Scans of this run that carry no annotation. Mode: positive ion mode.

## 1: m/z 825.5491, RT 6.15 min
478.310 = 1
533.313 = 2
550.319 = 14
550.341 = 5
623.504 = 10
640.267 = 5
697.425 = 4
712.276 = 2
825.545 = 100

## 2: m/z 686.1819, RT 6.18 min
73.047 = 2
207.036 = 4
223.061 = 18
225.047 = 2
267.005 = 4
281.053 = 42
297.083 = 17
299.060 = 10
341.013 = 6
341.032 = 5
355.071 = 93
371.103 = 53
373.084 = 9
429.086 = 23
669.148 = 2
686.184 = 100

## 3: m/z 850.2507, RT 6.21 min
207.032 = 2
221.084 = 4
223.064 = 9
267.000 = 10
281.052 = 23
285.010 = 4
297.083 = 9
299.062 = 6
341.019 = 26
355.070 = 100
359.027 = 7
371.102 = 73
389.111 = 2
415.037 = 5
429.089 = 41
445.120 = 45
463.130 = 2
503.108 = 15
519.138 = 9
577.126 = 7
593.157 = 2
799.180 = 2
815.213 = 34
850.249 = 91

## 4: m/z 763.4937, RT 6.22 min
184.072 = 100
185.075 = 78
186.077 = 51
187.080 = 8
188.084 = 8
264.261 = 13
759.567 = 11

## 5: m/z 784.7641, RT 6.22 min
125.000 = 4
184.073 = 100
185.076 = 42
186.078 = 17
782.053 = 7

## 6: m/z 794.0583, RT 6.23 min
86.098 = 3
124.999 = 6
184.072 = 100
185.076 = 34
186.075 = 7
186.080 = 2
313.271 = 6
621.469 = 7
745.492 = 2
746.475 = 7
758.552 = 35
760.584 = 20
782.567 = 23
783.576 = 19
784.542 = 3
784.575 = 27
785.574 = 10
785.637 = 5
786.599 = 5

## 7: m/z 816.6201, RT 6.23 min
184.073 = 17
355.070 = 2
758.566 = 100
782.570 = 5
783.563 = 3
816.613 = 20

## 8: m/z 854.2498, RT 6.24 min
223.062 = 3
281.052 = 3
282.052 = 3
283.049 = 4
341.019 = 3
342.017 = 3
343.016 = 7
355.071 = 12
356.071 = 12
357.068 = 23
358.069 = 8
359.063 = 6
371.102 = 8
372.102 = 8
373.098 = 16
374.101 = 7
375.096 = 5
430.090 = 3
431.087 = 8
432.086 = 4
433.086 = 4
445.120 = 4
446.120 = 4
447.116 = 9
448.118 = 5
449.116 = 4
819.210 = 20
854.248 = 100

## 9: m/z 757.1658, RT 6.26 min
183.489 = 8
184.075 = 100

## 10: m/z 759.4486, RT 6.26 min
86.098 = 3
125.000 = 7
184.073 = 100
185.076 = 31
496.336 = 2
757.130 = 8

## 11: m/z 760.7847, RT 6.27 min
86.097 = 2
125.000 = 5
184.073 = 100
185.076 = 53
186.078 = 25
758.128 = 11

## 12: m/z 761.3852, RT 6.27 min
124.999 = 4
184.073 = 100
185.076 = 35
186.078 = 22
187.080 = 2
759.138 = 2

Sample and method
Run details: run type: pooled QC
Dataset: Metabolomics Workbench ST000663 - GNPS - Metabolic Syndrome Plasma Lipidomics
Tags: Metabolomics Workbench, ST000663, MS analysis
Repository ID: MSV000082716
